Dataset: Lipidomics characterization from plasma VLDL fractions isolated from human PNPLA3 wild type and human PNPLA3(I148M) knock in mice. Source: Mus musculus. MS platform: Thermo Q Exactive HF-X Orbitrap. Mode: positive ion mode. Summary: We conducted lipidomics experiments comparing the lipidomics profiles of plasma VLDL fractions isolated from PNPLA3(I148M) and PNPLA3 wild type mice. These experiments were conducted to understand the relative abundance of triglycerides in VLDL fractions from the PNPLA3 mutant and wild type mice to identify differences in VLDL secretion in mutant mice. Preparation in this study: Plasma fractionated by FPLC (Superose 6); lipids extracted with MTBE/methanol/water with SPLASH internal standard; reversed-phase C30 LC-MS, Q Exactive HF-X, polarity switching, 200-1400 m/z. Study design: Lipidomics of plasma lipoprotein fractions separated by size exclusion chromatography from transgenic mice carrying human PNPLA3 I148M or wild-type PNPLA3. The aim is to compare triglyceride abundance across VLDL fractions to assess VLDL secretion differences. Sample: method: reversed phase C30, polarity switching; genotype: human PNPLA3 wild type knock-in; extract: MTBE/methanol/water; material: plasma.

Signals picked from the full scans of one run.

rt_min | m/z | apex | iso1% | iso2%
25.40 | 212.151 | 5.8e5 | - | -
25.40 | 293.208 | 5.7e5 | - | -
25.40 | 349.234 | 5.6e5 | - | -
25.40 | 455.235 | 5.4e5 | - | -
25.40 | 309.167 | 5.4e5 | - | -
25.40 | 453.220 | 4.9e5 | - | -
25.40 | 409.231 | 4.4e5 | - | -
25.40 | 247.155 | 4.3e5 | - | -
25.40 | 356.203 | 4.2e5 | - | -
25.40 | 219.124 | 4.2e5 | - | -
25.40 | 220.935 | 4.1e5 | - | -
25.41 | 209.176 | 4.9e7 | 12 | 1
25.41 | 238.166 | 1.5e6 | - | -
25.41 | 295.187 | 1.1e6 | - | -
25.41 | 337.198 | 9.5e5 | 21 | -
25.41 | 283.187 | 8.5e5 | - | -
25.41 | 362.151 | 7.9e5 | - | -
25.41 | 210.173 | 7.7e5 | - | -
25.41 | 353.229 | 7.5e5 | - | -
25.41 | 249.154 | 6.9e5 | - | -
25.41 | 265.177 | 6.4e5 | - | -
25.41 | 283.213 | 5.8e5 | - | -
25.41 | 319.224 | 4.8e5 | - | -
25.41 | 443.236 | 4.5e5 | - | -
25.42 | 323.219 | 1.9e6 | 14 | -
25.42 | 230.124 | 1.8e6 | 10 | 17
25.42 | 331.260 | 1.4e6 | - | -
25.42 | 253.177 | 1.1e6 | - | -
25.42 | 246.101 | 1.1e6 | 29 | -
25.42 | 225.146 | 1.0e6 | - | -
25.42 | 293.172 | 9.7e5 | - | -
25.42 | 224.151 | 9.4e5 | - | -
25.42 | 321.203 | 9.3e5 | - | -
25.42 | 347.255 | 5.8e5 | - | -
25.42 | 269.233 | 5.7e5 | - | -
25.42 | 331.224 | 4.7e5 | - | -
25.42 | 279.192 | 4.6e5 | - | -
25.44 | 215.162 | 8.2e5 | - | -
25.44 | 261.066 | 7.6e5 | - | -
25.44 | 211.093 | 6.0e5 | - | -
25.44 | 281.233 | 5.9e5 | - | -
25.46 | 229.166 | 4.5e5 | - | -
25.47 | 255.218 | 2.9e6 | 14 | -
25.47 | 243.156 | 2.0e6 | 11 | -
25.47 | 255.156 | 1.2e6 | - | -
25.47 | 203.150 | 1.1e6 | - | -
25.47 | 398.302 | 5.7e5 | - | -
25.47 | 347.230 | 4.8e5 | - | -
25.47 | 242.197 | 4.5e5 | - | -
25.49 | 239.187 | 1.2e7 | 12 | -
25.49 | 297.203 | 1.7e6 | 13 | -
25.49 | 333.239 | 1.4e6 | - | -
25.49 | 235.192 | 6.3e5 | - | -
25.49 | 311.219 | 4.6e5 | - | -
25.50 | 267.193 | 1.7e6 | - | -
25.50 | 292.151 | 4.9e5 | - | -
25.50 | 314.152 | 4.3e5 | - | -
25.51 | 235.130 | 2.1e6 | 12 | -
25.51 | 221.176 | 9.7e5 | 16 | -
25.51 | 271.187 | 8.9e5 | - | -
25.51 | 269.172 | 8.0e5 | 15 | -
25.53 | 241.202 | 5.1e6 | 15 | -
25.53 | 257.172 | 1.2e6 | - | -
25.53 | 249.146 | 7.5e5 | - | -
25.53 | 335.255 | 7.0e5 | 22 | -
25.53 | 253.141 | 5.0e5 | - | -
25.53 | 288.177 | 4.7e5 | - | -
25.53 | 275.161 | 4.2e5 | - | -
25.56 | 225.171 | 6.8e7 | 12 | 1
25.56 | 265.238 | 9.8e5 | - | -
25.59 | 226.168 | 1.1e6 | - | -
25.61 | 227.186 | 1.8e6 | 10 | -
25.61 | 225.184 | 4.6e5 | - | -
25.62 | 245.172 | 2.9e6 | 11 | -
25.62 | 225.161 | 4.3e5 | - | -
25.67 | 227.070 | 2.0e6 | 10 | -
25.67 | 227.161 | 1.2e6 | 10 | -
25.67 | 251.223 | 9.3e5 | - | -
25.73 | 218.071 | 6.5e5 | 10 | 48
25.73 | 287.182 | 5.8e5 | - | -
25.74 | 211.117 | 6.4e6 | 8 | -
25.74 | 208.039 | 1.4e6 | 10 | -
25.74 | 245.054 | 7.8e5 | - | -
25.74 | 248.106 | 5.2e5 | - | -
25.74 | 351.128 | 4.6e5 | - | -
25.74 | 227.090 | 4.1e5 | - | -
25.76 | 294.111 | 4.7e5 | - | -
26.00 | 223.070 | 1.0e6 | - | -
26.00 | 225.065 | 4.1e5 | - | -
27.20 | 226.012 | 6.1e6 | 7 | 41
27.20 | 217.129 | 5.2e6 | 6 | -
27.20 | 245.124 | 4.7e6 | 8 | -
27.20 | 231.109 | 4.2e6 | 7 | -
27.20 | 203.114 | 3.9e6 | 6 | -
27.20 | 701.619 | 2.9e6 | 45 | 15
27.20 | 242.035 | 2.7e6 | - | -
27.20 | 208.039 | 1.7e6 | - | -
27.20 | 352.321 | 1.7e6 | - | -
27.20 | 225.135 | 1.7e6 | 10 | 9
27.20 | 526.432 | 1.6e6 | 32 | -
